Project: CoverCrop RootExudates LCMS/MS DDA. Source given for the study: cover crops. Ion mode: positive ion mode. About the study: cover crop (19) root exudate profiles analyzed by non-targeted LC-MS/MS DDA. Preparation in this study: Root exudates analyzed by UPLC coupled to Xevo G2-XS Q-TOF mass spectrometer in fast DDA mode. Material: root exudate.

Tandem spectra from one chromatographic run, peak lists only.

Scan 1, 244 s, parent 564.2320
1. [86.095, 59]
2. [346.204, 34]
3. [401.205, 33]
4. [411.681, 44]
5. [429.269, 38]
6. [448.706, 44]
7. [451.674, 41]
8. [465.300, 67]
9. [499.704, 38]
10. [508.709, 75]
11. [517.226, 100]
12. [518.221, 34]
13. [521.348, 39]
14. [526.273, 49]

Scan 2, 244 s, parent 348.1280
1. [133.063, 100]
2. [133.070, 81]
3. [148.120, 31]
4. [159.113, 17]
5. [161.060, 77]
6. [161.069, 44]
7. [174.149, 24]
8. [189.054, 31]
9. [193.089, 36]
10. [229.141, 32]
11. [245.123, 24]
12. [266.135, 49]
13. [307.156, 20]
14. [331.209, 23]

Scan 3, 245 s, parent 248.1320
1. [146.096, 18]
2. [160.113, 89]
3. [161.114, 4]
4. [161.121, 10]
5. [162.128, 39]
6. [163.131, 4]
7. [172.114, 5]
8. [174.129, 100]
9. [175.130, 14]
10. [188.145, 39]
11. [202.159, 13]
12. [203.168, 16]
13. [204.102, 11]
14. [204.113, 6]

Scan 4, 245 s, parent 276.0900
1. [109.070, 43]
2. [122.061, 84]
3. [137.057, 100]
4. [137.069, 34]
5. [138.067, 29]
6. [146.096, 44]
7. [149.117, 53]
8. [150.090, 61]
9. [150.099, 32]
10. [155.074, 30]
11. [167.108, 29]
12. [172.097, 29]
13. [189.095, 31]
14. [194.118, 76]

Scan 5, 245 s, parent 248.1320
1. [146.096, 16]
2. [147.103, 4]
3. [160.112, 73]
4. [161.119, 16]
5. [162.128, 39]
6. [172.112, 6]
7. [174.128, 100]
8. [175.133, 12]
9. [188.143, 30]
10. [188.155, 5]
11. [202.155, 6]
12. [202.167, 5]
13. [203.165, 13]
14. [204.102, 11]

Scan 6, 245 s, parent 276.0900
1. [81.069, 27]
2. [84.087, 27]
3. [94.066, 28]
4. [105.075, 48]
5. [107.081, 35]
6. [107.090, 27]
7. [137.060, 100]
8. [149.105, 74]
9. [150.092, 67]
10. [167.995, 32]
11. [176.109, 47]
12. [194.120, 76]
13. [218.156, 39]
14. [230.128, 28]

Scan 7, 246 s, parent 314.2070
1. [105.066, 6]
2. [107.088, 8]
3. [114.090, 100]
4. [114.097, 64]
5. [115.097, 9]
6. [121.102, 15]
7. [121.110, 6]
8. [131.125, 7]
9. [133.103, 8]
10. [138.128, 18]
11. [145.101, 8]
12. [151.074, 6]
13. [159.118, 8]
14. [166.122, 15]

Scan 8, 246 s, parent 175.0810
1. [91.056, 42]
2. [105.071, 100]
3. [117.068, 21]
4. [119.085, 59]
5. [119.095, 16]
6. [120.086, 18]
7. [128.062, 19]
8. [141.070, 31]
9. [142.079, 86]
10. [143.083, 15]
11. [145.066, 68]
12. [146.075, 22]
13. [146.098, 30]
14. [160.088, 19]

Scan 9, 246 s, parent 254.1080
1. [92.058, 9]
2. [93.074, 8]
3. [105.072, 9]
4. [106.065, 12]
5. [107.074, 71]
6. [120.080, 23]
7. [120.086, 10]
8. [133.100, 12]
9. [135.071, 54]
10. [149.097, 15]
11. [160.110, 24]
12. [172.113, 11]
13. [236.126, 100]
14. [237.125, 9]

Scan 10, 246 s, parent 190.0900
1. [91.053, 21]
2. [117.062, 23]
3. [118.063, 26]
4. [121.062, 34]
5. [131.087, 26]
6. [132.076, 24]
7. [132.083, 33]
8. [133.087, 85]
9. [146.061, 87]
10. [147.067, 29]
11. [160.074, 26]
12. [161.084, 100]
13. [161.095, 26]
14. [162.088, 29]

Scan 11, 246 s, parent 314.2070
1. [95.088, 8]
2. [114.092, 100]
3. [114.100, 23]
4. [121.104, 8]
5. [133.101, 12]
6. [137.070, 12]
7. [139.117, 10]
8. [149.094, 8]
9. [151.077, 11]
10. [161.094, 9]
11. [166.121, 9]
12. [184.136, 10]
13. [251.133, 7]
14. [272.131, 10]

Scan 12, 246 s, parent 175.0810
1. [91.055, 49]
2. [105.065, 39]
3. [105.071, 47]
4. [105.076, 39]
5. [115.057, 25]
6. [119.082, 26]
7. [119.089, 57]
8. [121.063, 20]
9. [129.070, 29]
10. [132.078, 24]
11. [141.069, 51]
12. [142.077, 100]
13. [145.065, 59]
14. [160.090, 21]
